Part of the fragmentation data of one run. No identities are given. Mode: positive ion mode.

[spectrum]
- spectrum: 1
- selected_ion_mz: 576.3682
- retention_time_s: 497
97.101 [0.936]
161.118 [0.982]
161.942 [0.550]
195.123 [0.679]
208.955 [0.798]
276.148 [0.854]
322.831 [0.468]
353.294 [0.569]
368.426 [0.385]
407.325 [0.294]
420.233 [0.587]
425.335 [0.624]
456.307 [0.440]
497.396 [0.550]
507.268 [0.743]
507.294 [0.550]
538.412 [0.688]
550.890 [0.468]
568.908 [0.376]
573.427 [0.615]
574.386 [1.000]
574.418 [0.633]

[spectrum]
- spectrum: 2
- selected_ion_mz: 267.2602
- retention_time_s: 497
138.134 [0.896]
249.108 [1.000]

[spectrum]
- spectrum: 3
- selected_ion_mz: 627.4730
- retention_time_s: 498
89.056 [0.188]
103.074 [0.175]
193.125 [0.329]
205.139 [0.186]
251.170 [0.218]
261.219 [1.000]
285.007 [0.250]
286.011 [0.175]
299.036 [0.244]
303.268 [0.175]
319.260 [0.462]
320.272 [0.218]
355.070 [0.441]
356.073 [0.274]
371.098 [0.467]
377.306 [0.310]
377.327 [0.234]
435.339 [0.193]
607.402 [0.239]
607.615 [0.184]
624.746 [0.216]
627.480 [0.864]

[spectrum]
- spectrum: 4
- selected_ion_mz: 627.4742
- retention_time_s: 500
115.072 [0.119]
124.092 [0.186]
127.149 [0.114]
162.907 [0.116]
163.110 [0.116]
175.138 [0.209]
177.125 [0.130]
193.124 [0.151]
193.156 [0.107]
223.064 [0.103]
228.112 [0.145]
261.226 [0.451]
262.219 [0.115]
285.001 [0.133]
301.259 [0.148]
310.207 [0.109]
316.197 [0.114]
319.265 [1.000]
320.271 [0.200]
337.233 [0.112]
371.101 [0.238]
457.200 [0.149]

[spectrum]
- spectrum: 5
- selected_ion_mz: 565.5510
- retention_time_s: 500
137.095 [0.139]
147.079 [0.105]
169.087 [0.095]
169.200 [0.148]
188.127 [0.197]
228.118 [0.536]
235.050 [0.104]
239.885 [0.111]
273.238 [0.111]
282.280 [0.617]
283.281 [0.301]
298.357 [0.165]
299.315 [0.219]
309.326 [0.313]
310.313 [1.000]
311.314 [0.153]
327.344 [0.243]
336.900 [0.133]
386.951 [0.148]
524.341 [0.182]
532.343 [0.141]
563.336 [0.092]

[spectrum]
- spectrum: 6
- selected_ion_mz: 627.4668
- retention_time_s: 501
151.075 [0.141]
163.109 [0.117]
173.126 [0.127]
175.111 [0.244]
175.131 [0.164]
175.175 [0.110]
177.126 [0.172]
185.114 [0.112]
193.124 [0.239]
194.124 [0.117]
223.067 [0.130]
251.185 [0.216]
261.224 [1.000]
262.224 [0.309]
281.241 [0.130]
301.247 [0.123]
319.262 [0.275]
355.072 [0.144]
371.099 [0.125]
389.251 [0.117]
435.298 [0.135]
445.118 [0.131]

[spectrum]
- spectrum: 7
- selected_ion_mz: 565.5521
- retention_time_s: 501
99.115 [0.194]
205.145 [0.198]
248.170 [0.124]
256.107 [0.120]
264.119 [0.159]
281.285 [0.146]
282.283 [0.868]
283.275 [0.206]
287.951 [0.142]
299.312 [0.456]
309.330 [0.276]
310.308 [1.000]
311.313 [0.435]
312.116 [0.140]
327.337 [0.618]
389.012 [0.204]
395.231 [0.140]
397.857 [0.136]
529.343 [0.126]
562.627 [0.124]
563.622 [0.153]
563.884 [0.146]

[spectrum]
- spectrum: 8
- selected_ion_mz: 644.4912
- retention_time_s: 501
103.075 [0.182]
117.091 [0.280]
137.009 [0.185]
173.122 [0.156]
176.132 [0.154]
191.113 [0.244]
203.143 [0.151]
259.206 [0.256]
261.219 [1.000]
262.219 [0.269]
301.248 [0.208]
319.261 [0.144]
383.947 [0.220]
413.322 [0.169]
432.771 [0.185]
450.853 [0.161]
522.639 [0.182]
545.390 [0.246]
572.761 [0.179]
627.476 [0.210]
628.475 [0.233]
641.413 [0.318]

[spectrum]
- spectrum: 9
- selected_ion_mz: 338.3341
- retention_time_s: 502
100.074 [0.157]
107.085 [0.258]
109.100 [0.264]
114.088 [0.123]
138.135 [0.169]
149.134 [0.357]
156.143 [0.167]
209.199 [0.171]
212.193 [0.270]
226.230 [0.137]
233.224 [0.165]
254.270 [0.139]
268.257 [0.169]
296.292 [0.177]
300.801 [0.131]
303.275 [0.177]
303.302 [0.333]
304.313 [0.147]
321.315 [1.000]
322.316 [0.173]
323.328 [0.145]
325.070 [0.123]

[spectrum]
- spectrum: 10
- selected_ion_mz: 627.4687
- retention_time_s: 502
116.077 [0.157]
127.154 [0.155]
133.062 [0.175]
175.134 [0.195]
177.127 [0.130]
193.121 [0.315]
223.068 [0.148]
233.159 [0.204]
251.167 [0.150]
261.223 [0.914]
262.226 [0.186]
273.877 [0.121]
283.261 [0.173]
286.022 [0.119]
319.264 [1.000]
320.257 [0.177]
371.081 [0.117]
377.304 [0.319]
445.139 [0.142]
453.352 [0.115]
459.684 [0.133]
475.272 [0.148]

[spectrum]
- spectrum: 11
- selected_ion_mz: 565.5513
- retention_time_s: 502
101.059 [0.106]
213.109 [0.109]
228.130 [0.157]
238.927 [0.121]
280.076 [0.075]
280.983 [0.090]
281.291 [0.290]
282.279 [1.000]
283.276 [0.131]
284.301 [0.077]
299.308 [0.363]
309.326 [0.223]
310.310 [0.771]
327.334 [0.248]
360.943 [0.110]
374.987 [0.097]
385.736 [0.106]
389.299 [0.113]
393.117 [0.089]
394.965 [0.085]
441.924 [0.088]
562.684 [0.128]

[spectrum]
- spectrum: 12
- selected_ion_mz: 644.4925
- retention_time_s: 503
135.088 [0.170]
173.114 [0.132]
203.126 [0.138]
227.197 [0.135]
233.184 [0.182]
261.220 [1.000]
264.200 [0.148]
284.257 [0.150]
303.184 [0.118]
319.262 [0.113]
351.234 [0.197]
355.201 [0.142]
389.194 [0.143]
436.987 [0.115]
449.283 [0.147]
476.007 [0.123]
603.437 [0.120]
627.456 [0.120]
627.487 [0.218]
641.431 [0.137]
642.494 [0.168]
644.493 [0.245]

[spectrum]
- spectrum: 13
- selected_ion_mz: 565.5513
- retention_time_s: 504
158.962 [0.085]
182.152 [0.065]
244.072 [0.060]
252.092 [0.068]
281.294 [0.260]
282.278 [1.000]
282.336 [0.080]
283.280 [0.143]
284.288 [0.094]
299.306 [0.163]
300.312 [0.142]
301.310 [0.060]
309.323 [0.212]
310.311 [0.656]
311.321 [0.066]
327.332 [0.137]
328.343 [0.070]
349.178 [0.075]
394.302 [0.085]
475.454 [0.064]
520.146 [0.072]
557.406 [0.061]

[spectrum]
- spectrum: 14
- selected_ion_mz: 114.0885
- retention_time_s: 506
83.061 [0.173]
114.090 [1.000]

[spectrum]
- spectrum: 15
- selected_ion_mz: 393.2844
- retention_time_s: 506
98.984 [0.348]
140.081 [0.315]
149.023 [1.000]
167.034 [0.156]
226.102 [0.377]
228.087 [0.236]
228.115 [0.156]
244.847 [0.167]
286.845 [0.178]

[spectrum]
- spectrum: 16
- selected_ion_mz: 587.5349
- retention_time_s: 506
196.861 [0.269]
202.116 [0.571]
219.133 [0.840]
228.119 [1.000]
242.854 [0.437]
245.107 [0.748]
248.978 [0.605]
285.157 [0.370]
290.008 [0.538]
304.921 [0.521]
369.793 [0.429]
402.719 [0.378]
419.843 [0.336]
445.285 [0.445]
449.319 [0.202]
451.830 [0.462]
458.826 [0.714]
468.719 [0.504]
523.700 [0.512]
550.396 [0.555]
584.866 [0.638]
584.963 [0.151]

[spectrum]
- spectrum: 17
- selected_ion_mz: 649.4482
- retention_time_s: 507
89.065 [0.591]
190.902 [0.472]
221.177 [0.535]
228.124 [0.371]
242.847 [0.340]
274.222 [0.447]
299.883 [0.308]
348.739 [0.459]
389.248 [0.428]
425.205 [0.302]
447.023 [0.528]
477.169 [0.346]
485.114 [0.497]
525.370 [0.384]
555.471 [0.352]
561.335 [0.340]
587.541 [0.314]
619.409 [0.378]
646.603 [0.428]
647.459 [0.880]
647.506 [1.000]
647.903 [0.340]

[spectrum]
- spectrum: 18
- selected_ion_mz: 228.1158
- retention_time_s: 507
156.984 [1.000]
162.093 [0.815]
188.909 [0.361]
200.968 [0.689]
211.124 [0.672]

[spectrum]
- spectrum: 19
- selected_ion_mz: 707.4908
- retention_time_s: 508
117.086 [0.365]
210.903 [0.251]
228.122 [0.270]
233.171 [1.000]
284.822 [0.251]
292.961 [0.255]
347.224 [0.323]
495.839 [0.350]
504.875 [0.259]
546.315 [0.361]
553.387 [0.399]
571.431 [0.479]
591.379 [0.281]
608.040 [0.270]
615.492 [0.281]
625.360 [0.323]
660.305 [0.327]
703.560 [0.339]
703.960 [0.327]
704.121 [0.308]
704.533 [0.570]
705.489 [0.479]

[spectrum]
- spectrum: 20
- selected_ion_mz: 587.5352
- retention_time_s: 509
138.901 [0.638]
199.092 [0.622]
200.858 [0.449]
217.116 [0.150]
234.015 [0.803]
236.963 [0.354]
254.824 [0.197]
289.160 [0.795]
304.968 [0.685]
309.026 [1.000]
324.853 [0.464]
324.938 [0.205]
442.915 [0.425]
486.252 [0.362]
546.034 [0.567]
584.436 [0.181]
585.358 [0.551]

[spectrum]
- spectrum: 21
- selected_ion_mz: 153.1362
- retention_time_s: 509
111.058 [0.296]
135.091 [0.369]
153.139 [1.000]

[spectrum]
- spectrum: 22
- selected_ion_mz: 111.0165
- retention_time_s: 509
101.110 [1.000]

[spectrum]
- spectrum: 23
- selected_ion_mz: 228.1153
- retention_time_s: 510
97.101 [0.633]
138.973 [1.000]
200.969 [0.520]
201.976 [0.714]
211.126 [0.990]
211.202 [0.796]

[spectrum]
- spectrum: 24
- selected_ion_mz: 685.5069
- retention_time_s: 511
89.061 [0.077]
97.067 [0.108]
117.091 [0.121]
162.905 [0.074]
176.116 [0.103]
177.124 [0.093]
190.902 [0.092]
233.179 [0.082]
261.221 [1.000]
262.226 [0.163]
263.234 [0.081]
274.222 [0.110]
291.210 [0.108]
319.263 [0.227]
320.277 [0.090]
328.937 [0.086]
329.926 [0.080]
377.297 [0.098]
377.323 [0.177]
485.240 [0.079]
615.605 [0.072]
685.511 [0.155]

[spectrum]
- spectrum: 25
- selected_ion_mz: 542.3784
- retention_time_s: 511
81.030 [0.934]
115.113 [0.497]
117.091 [0.388]
156.950 [0.224]
173.151 [1.000]
175.167 [0.316]
184.880 [0.263]
214.154 [0.464]
231.190 [0.263]
232.201 [0.345]
252.885 [0.332]
254.097 [0.211]
291.214 [0.220]
308.256 [0.204]
308.810 [0.260]
347.273 [0.411]
350.236 [0.230]
369.273 [0.247]
371.246 [0.283]
387.282 [0.270]
391.043 [0.234]
525.205 [0.217]

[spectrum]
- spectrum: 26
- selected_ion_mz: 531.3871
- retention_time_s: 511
82.947 [0.198]
87.051 [0.270]
99.082 [0.275]
115.078 [0.201]
115.112 [1.000]
117.075 [0.218]
117.093 [0.322]
136.121 [0.273]
147.992 [0.193]
157.121 [0.174]
175.137 [0.220]
184.889 [0.209]
233.177 [0.264]
234.184 [0.289]
289.245 [0.190]
292.217 [0.248]
349.266 [0.287]
350.274 [0.242]
402.795 [0.174]
413.821 [0.182]
529.277 [0.309]
529.402 [0.262]

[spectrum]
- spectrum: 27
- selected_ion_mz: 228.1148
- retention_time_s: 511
90.973 [0.438]
116.090 [0.591]
126.089 [0.416]
138.983 [0.540]
155.979 [0.628]
158.967 [0.818]
186.971 [0.489]
188.981 [0.540]
191.179 [0.497]
200.978 [1.000]
208.975 [0.584]

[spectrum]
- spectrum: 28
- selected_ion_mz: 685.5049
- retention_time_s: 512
127.146 [0.138]
159.131 [0.077]
163.111 [0.095]
177.119 [0.147]
193.120 [0.098]
196.093 [0.108]
261.222 [1.000]
262.220 [0.188]
269.142 [0.081]
286.286 [0.080]
291.225 [0.174]
301.254 [0.095]
309.217 [0.091]
319.259 [0.523]
320.267 [0.231]
377.314 [0.097]
378.305 [0.114]
552.449 [0.074]
632.926 [0.090]
643.992 [0.075]
682.793 [0.077]
683.560 [0.077]

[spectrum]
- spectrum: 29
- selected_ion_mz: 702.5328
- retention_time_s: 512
108.055 [0.332]
162.906 [0.235]
175.139 [0.235]
177.134 [0.349]
178.898 [0.228]
261.222 [0.778]
266.783 [0.235]
283.994 [0.298]
319.266 [0.592]
327.099 [0.291]
340.295 [0.235]
377.297 [0.329]
402.700 [0.242]
474.781 [0.301]
549.359 [0.228]
659.443 [0.339]
660.429 [0.318]
667.661 [0.235]
685.535 [1.000]
699.470 [0.246]
700.966 [0.332]
702.536 [0.585]

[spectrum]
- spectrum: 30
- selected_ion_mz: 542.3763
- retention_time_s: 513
89.057 [0.728]
101.094 [0.640]
115.073 [0.527]
115.113 [0.763]
117.092 [0.886]
159.135 [0.719]
173.156 [0.553]
193.139 [0.737]
205.049 [0.684]
231.197 [0.737]
232.199 [0.763]
233.177 [0.851]
285.016 [0.833]
290.251 [1.000]
301.216 [0.895]
337.098 [0.912]
371.238 [0.983]
378.756 [0.649]
429.281 [0.877]
487.322 [0.570]
503.346 [0.579]
539.403 [0.649]

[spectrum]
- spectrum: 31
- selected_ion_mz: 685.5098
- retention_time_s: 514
85.102 [0.155]
163.110 [0.105]
180.995 [0.121]
193.118 [0.108]
213.224 [0.108]
223.206 [0.096]
261.224 [1.000]
262.217 [0.166]
286.042 [0.095]
303.275 [0.162]
309.227 [0.102]
310.234 [0.095]
319.255 [0.378]
320.269 [0.315]
349.183 [0.096]
350.995 [0.107]
377.313 [0.288]
435.342 [0.140]
479.102 [0.099]
493.416 [0.114]
512.396 [0.140]
685.515 [0.312]

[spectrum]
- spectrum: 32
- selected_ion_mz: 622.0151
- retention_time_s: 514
139.033 [0.641]
153.007 [0.864]
157.113 [0.631]
225.960 [0.699]
227.931 [0.689]
254.821 [0.485]
258.819 [0.699]
267.944 [0.980]
284.817 [0.582]
290.926 [0.573]
373.212 [0.456]
429.269 [0.660]
450.948 [0.417]
477.995 [0.612]
519.979 [0.679]
539.991 [0.961]
540.043 [1.000]
558.021 [0.612]
578.424 [0.437]
600.030 [0.631]
619.380 [0.766]
619.445 [0.553]

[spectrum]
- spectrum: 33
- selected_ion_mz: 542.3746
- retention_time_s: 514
222.896 [0.370]
228.123 [1.000]
233.179 [0.297]
234.014 [0.400]
284.039 [0.546]
299.301 [0.673]
301.721 [0.442]
307.252 [0.327]
353.970 [0.297]
372.183 [0.297]
373.245 [0.558]
375.193 [0.551]
382.052 [0.321]
433.232 [0.418]
464.420 [0.309]
485.243 [0.370]
497.769 [0.364]
501.371 [0.430]
513.822 [0.303]
520.713 [0.267]
524.000 [0.285]
539.585 [0.333]

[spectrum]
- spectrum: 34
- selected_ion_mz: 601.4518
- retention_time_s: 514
125.137 [1.000]
147.107 [0.925]
230.982 [0.850]
251.233 [0.863]
253.164 [0.750]
259.234 [0.875]
282.070 [0.488]
293.097 [0.612]
306.233 [0.775]
312.045 [0.712]
369.172 [0.975]
382.022 [0.825]
385.733 [0.750]
432.985 [0.625]
525.323 [0.287]
545.514 [0.775]
545.810 [0.975]
583.422 [0.675]
599.634 [0.550]

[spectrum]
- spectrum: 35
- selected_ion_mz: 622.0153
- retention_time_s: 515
214.224 [0.352]
228.121 [0.460]
247.934 [0.416]
268.929 [0.346]
269.932 [0.368]
284.895 [0.395]
303.109 [0.433]
311.947 [0.741]
317.220 [1.000]
319.047 [0.551]
331.953 [0.330]
356.352 [0.460]
367.323 [0.449]
382.341 [0.443]
397.077 [0.460]
429.920 [0.325]
436.048 [0.541]
477.970 [0.346]
540.021 [0.568]
549.371 [0.427]
610.383 [0.519]
620.419 [0.341]

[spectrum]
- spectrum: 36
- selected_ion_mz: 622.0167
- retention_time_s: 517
206.948 [0.088]
228.122 [0.213]
235.165 [0.117]
274.981 [0.093]
287.942 [0.156]
290.823 [0.124]
305.919 [0.115]
332.212 [0.139]
332.950 [0.087]
336.157 [0.139]
373.900 [0.103]
373.959 [0.087]
427.300 [0.108]
437.972 [0.109]
521.244 [0.112]
540.017 [0.190]
542.003 [0.100]
558.034 [0.178]
567.359 [0.150]
578.994 [0.118]
618.856 [0.091]
622.026 [1.000]

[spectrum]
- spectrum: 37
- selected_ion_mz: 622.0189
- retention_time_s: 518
82.943 [0.122]
125.031 [0.124]
228.133 [0.114]
229.918 [0.099]
269.931 [0.100]
287.064 [0.097]
295.218 [0.105]
311.948 [0.152]
330.939 [0.113]
332.932 [0.113]
339.887 [0.124]
353.951 [0.121]
411.972 [0.135]
450.788 [0.108]
454.242 [0.165]
455.229 [0.096]
455.982 [0.241]
540.008 [0.407]
551.337 [0.138]
564.369 [0.099]
619.527 [0.157]
622.027 [1.000]

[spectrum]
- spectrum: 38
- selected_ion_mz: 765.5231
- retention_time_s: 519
115.107 [0.929]
131.106 [0.408]
157.125 [0.478]
175.130 [0.435]
213.110 [0.451]
231.194 [0.473]
290.068 [0.484]
387.229 [0.451]
401.936 [0.473]
445.294 [0.440]
492.665 [0.484]
509.441 [0.516]
545.355 [0.429]
547.384 [0.451]
548.892 [0.391]
679.429 [0.451]
745.491 [0.750]
749.396 [0.435]
761.432 [0.560]
762.563 [1.000]
762.893 [0.408]
763.531 [0.658]

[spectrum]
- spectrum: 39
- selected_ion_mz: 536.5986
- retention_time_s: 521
201.863 [0.325]
228.128 [0.550]
246.809 [0.699]
263.142 [0.445]
273.268 [0.469]
273.792 [0.407]
282.278 [1.000]
283.266 [0.392]
284.286 [0.325]
284.330 [0.454]
284.818 [0.340]
285.328 [0.789]
291.810 [0.335]
298.346 [0.895]
299.353 [0.368]
308.868 [0.335]
319.793 [0.498]
408.026 [0.392]
453.787 [0.402]
471.820 [0.866]
494.258 [0.340]
512.816 [0.416]

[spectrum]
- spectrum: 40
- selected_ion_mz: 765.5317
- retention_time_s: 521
117.092 [0.547]
173.155 [0.594]
206.893 [0.418]
263.219 [0.517]
264.266 [0.435]
281.060 [0.535]
289.235 [0.465]
299.164 [0.459]
387.243 [0.859]
400.993 [0.612]
428.822 [0.465]
429.288 [0.447]
649.466 [0.435]
679.440 [0.853]
681.433 [0.665]
707.175 [1.000]
744.852 [0.647]
745.500 [0.471]
748.534 [0.418]
761.572 [0.494]
763.522 [0.418]
763.563 [0.729]

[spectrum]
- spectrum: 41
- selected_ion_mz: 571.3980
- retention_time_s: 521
115.075 [0.174]
115.111 [1.000]
117.094 [0.273]
142.090 [0.149]
157.148 [0.146]
173.153 [0.502]
174.141 [0.133]
176.136 [0.143]
214.156 [0.322]
228.122 [0.452]
231.196 [0.273]
232.197 [0.139]
250.898 [0.132]
272.191 [0.162]
273.199 [0.155]
289.240 [0.163]
301.218 [0.135]
356.796 [0.222]
429.285 [0.208]
432.287 [0.143]
476.331 [0.158]
503.356 [0.130]

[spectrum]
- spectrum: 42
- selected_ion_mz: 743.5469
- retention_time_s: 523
115.074 [0.256]
127.150 [0.087]
193.124 [0.184]
211.055 [0.077]
233.176 [0.110]
255.971 [0.115]
259.104 [0.086]
261.225 [1.000]
262.228 [0.082]
268.996 [0.095]
309.211 [0.081]
319.261 [0.286]
320.269 [0.104]
349.252 [0.083]
377.307 [0.143]
407.309 [0.079]
425.322 [0.085]
493.380 [0.092]
494.402 [0.081]
605.563 [0.106]
739.504 [0.082]
740.987 [0.096]

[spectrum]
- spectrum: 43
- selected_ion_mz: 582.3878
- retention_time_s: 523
81.032 [0.043]
127.145 [0.032]
185.137 [0.049]
214.158 [0.038]
230.137 [0.021]
250.179 [0.040]
311.219 [0.038]
356.996 [0.028]
372.245 [0.055]
397.961 [0.014]
398.066 [0.028]
415.330 [0.025]
417.270 [0.029]
503.118 [0.018]
523.589 [0.021]
545.131 [0.026]
563.512 [0.022]
578.652 [0.027]
579.642 [0.032]
579.926 [0.026]
580.626 [0.016]
582.396 [1.000]

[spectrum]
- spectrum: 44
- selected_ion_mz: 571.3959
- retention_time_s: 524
81.032 [0.312]
115.112 [1.000]
116.116 [0.270]
117.075 [0.414]
174.152 [0.230]
228.120 [0.496]
231.203 [0.324]
233.179 [0.391]
240.244 [0.254]
255.233 [0.355]
307.243 [0.285]
347.272 [0.293]
371.233 [0.512]
384.239 [0.234]
402.716 [0.234]
407.295 [0.355]
445.323 [0.273]
487.342 [0.301]
504.929 [0.230]
505.048 [0.234]
561.419 [0.258]
569.378 [0.250]

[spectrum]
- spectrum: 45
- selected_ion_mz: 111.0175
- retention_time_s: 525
100.944 [0.316]
111.021 [1.000]

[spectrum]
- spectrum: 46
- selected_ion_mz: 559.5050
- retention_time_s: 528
173.149 [0.329]
176.998 [0.302]
203.118 [0.320]
217.965 [0.275]
223.877 [0.221]
227.235 [0.243]
228.098 [0.387]
228.122 [1.000]
233.172 [0.239]
301.929 [0.356]
321.124 [0.216]
330.842 [0.333]
342.788 [0.252]
345.783 [0.234]
386.063 [0.198]
391.211 [0.365]
403.988 [0.203]
405.278 [0.279]
434.999 [0.275]
442.302 [0.293]
541.380 [0.234]
543.546 [0.275]

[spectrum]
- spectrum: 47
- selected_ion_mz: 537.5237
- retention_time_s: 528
228.121 [0.035]
281.296 [0.175]
282.279 [1.000]
283.284 [0.141]
284.328 [0.077]
299.305 [0.155]
318.792 [0.044]
408.786 [0.036]
453.794 [0.049]

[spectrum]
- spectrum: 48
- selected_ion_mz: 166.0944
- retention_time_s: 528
125.081 [0.128]
163.085 [0.237]
166.098 [1.000]

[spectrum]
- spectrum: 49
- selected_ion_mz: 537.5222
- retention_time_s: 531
228.118 [0.042]
254.249 [0.037]
281.297 [0.167]
282.278 [1.000]
283.281 [0.282]
284.288 [0.034]
299.306 [0.214]
300.309 [0.055]

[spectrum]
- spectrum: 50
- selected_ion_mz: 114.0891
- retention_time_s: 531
96.080 [0.095]
114.090 [1.000]

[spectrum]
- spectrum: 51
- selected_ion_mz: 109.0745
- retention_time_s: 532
108.048 [0.160]
108.081 [0.025]
109.076 [1.000]

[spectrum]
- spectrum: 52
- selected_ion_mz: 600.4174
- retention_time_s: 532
98.984 [0.172]
102.099 [0.176]
115.071 [0.186]
115.113 [1.000]
117.090 [0.369]
173.155 [0.898]
173.209 [0.219]
179.009 [0.165]
185.136 [0.283]
214.154 [0.380]
231.197 [0.668]
233.182 [0.172]
272.048 [0.165]
304.840 [0.203]
347.279 [0.247]
369.251 [0.170]
370.258 [0.256]
371.249 [0.262]
388.288 [0.204]
388.783 [0.242]
427.370 [0.181]
429.290 [0.292]

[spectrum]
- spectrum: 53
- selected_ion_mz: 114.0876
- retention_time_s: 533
113.056 [0.166]
113.071 [0.136]
114.091 [1.000]
114.175 [0.043]
114.202 [0.043]
114.255 [0.073]

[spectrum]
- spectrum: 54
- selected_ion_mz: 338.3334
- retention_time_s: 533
184.900 [0.361]
223.205 [0.194]
226.222 [0.492]
273.267 [0.373]
275.866 [0.194]
282.276 [0.310]
303.311 [0.365]
304.301 [0.337]
321.314 [0.413]
322.324 [0.325]
336.322 [0.206]
338.333 [1.000]

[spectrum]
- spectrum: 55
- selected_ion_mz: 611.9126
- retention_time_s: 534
115.117 [0.481]
141.073 [0.569]
173.155 [1.000]
196.863 [0.547]
226.042 [0.410]
231.196 [0.443]
233.169 [0.410]
287.011 [0.377]
309.324 [0.344]
325.185 [0.350]
330.734 [0.443]
347.285 [0.410]
374.985 [0.421]
413.934 [0.355]
423.360 [0.481]
465.378 [0.508]
581.340 [0.350]
594.828 [0.454]
608.953 [0.492]
609.210 [0.377]
609.446 [0.946]
610.357 [0.344]

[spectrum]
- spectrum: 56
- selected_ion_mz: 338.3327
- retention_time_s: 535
123.117 [1.000]
135.111 [0.643]
156.141 [0.857]
265.253 [0.429]
278.183 [0.741]
296.154 [0.411]
305.312 [0.393]
321.315 [0.366]
336.254 [0.375]

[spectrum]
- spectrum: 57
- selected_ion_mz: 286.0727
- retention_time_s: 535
80.947 [0.236]
210.884 [0.233]
216.889 [0.365]
225.885 [0.146]
228.122 [1.000]
228.225 [0.062]
242.235 [0.212]
243.160 [0.274]
243.876 [0.240]
261.896 [0.247]
262.900 [0.167]
284.285 [0.045]

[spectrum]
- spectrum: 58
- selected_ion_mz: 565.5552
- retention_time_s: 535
123.093 [0.135]
228.121 [1.000]
228.830 [0.126]
238.116 [0.141]
252.866 [0.159]
258.998 [0.104]
281.288 [0.203]
282.281 [0.227]
310.311 [0.595]
310.353 [0.135]
311.129 [0.103]
315.730 [0.135]
327.339 [0.352]
328.341 [0.214]
350.775 [0.112]
393.231 [0.218]
501.024 [0.187]
517.430 [0.104]
519.351 [0.119]
521.798 [0.104]
521.868 [0.119]
562.644 [0.256]

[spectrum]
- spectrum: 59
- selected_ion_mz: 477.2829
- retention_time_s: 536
98.982 [1.000]
153.001 [0.160]
171.158 [0.240]
190.895 [0.065]
203.031 [0.129]
228.124 [0.871]
246.092 [0.132]
254.048 [0.169]
280.001 [0.314]
365.159 [0.305]
421.226 [0.465]
423.228 [0.111]
474.289 [0.203]

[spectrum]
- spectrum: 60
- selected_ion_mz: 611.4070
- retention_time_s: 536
173.154 [0.401]
189.073 [0.361]
223.059 [0.658]
225.089 [0.371]
226.093 [0.357]
228.116 [0.317]
240.165 [0.342]
310.305 [0.307]
327.266 [0.500]
329.981 [0.411]
335.113 [0.371]
344.779 [0.391]
372.100 [0.465]
483.714 [0.510]
570.336 [0.287]
571.204 [0.302]
603.400 [0.357]
607.718 [0.282]
607.923 [0.376]
608.477 [0.559]
608.950 [1.000]
609.342 [0.411]

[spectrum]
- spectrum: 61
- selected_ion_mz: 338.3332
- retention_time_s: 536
86.062 [0.594]
143.009 [0.181]
156.128 [0.526]
171.058 [0.638]
219.207 [0.758]
250.106 [0.620]
257.094 [0.706]
277.195 [0.853]
290.890 [0.500]
303.317 [0.190]
304.298 [0.422]
321.315 [1.000]
322.317 [0.301]

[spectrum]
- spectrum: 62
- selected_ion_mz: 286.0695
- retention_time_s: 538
174.867 [0.096]
176.860 [0.149]
178.996 [0.100]
186.877 [0.167]
194.869 [0.227]
215.887 [0.125]
228.122 [1.000]
230.859 [0.135]
231.949 [0.049]
243.888 [0.100]
256.900 [0.084]
257.191 [0.063]
261.881 [0.116]
263.894 [0.308]
280.902 [0.186]
284.126 [0.045]
284.308 [0.229]

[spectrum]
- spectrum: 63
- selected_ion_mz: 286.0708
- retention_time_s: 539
116.967 [0.059]
207.002 [0.032]
217.881 [0.196]
222.860 [0.120]
224.065 [0.181]
226.099 [0.194]
228.118 [1.000]
228.192 [0.066]
229.952 [0.088]
232.860 [0.277]
243.892 [0.267]
258.907 [0.137]
261.898 [0.132]
262.895 [0.066]
263.893 [0.167]
284.296 [0.172]
284.329 [0.137]

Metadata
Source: Homo sapiens
Instrument: maXis
Preparation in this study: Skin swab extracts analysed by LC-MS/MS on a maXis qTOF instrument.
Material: skin swab extract
Title: skin swabs
Repository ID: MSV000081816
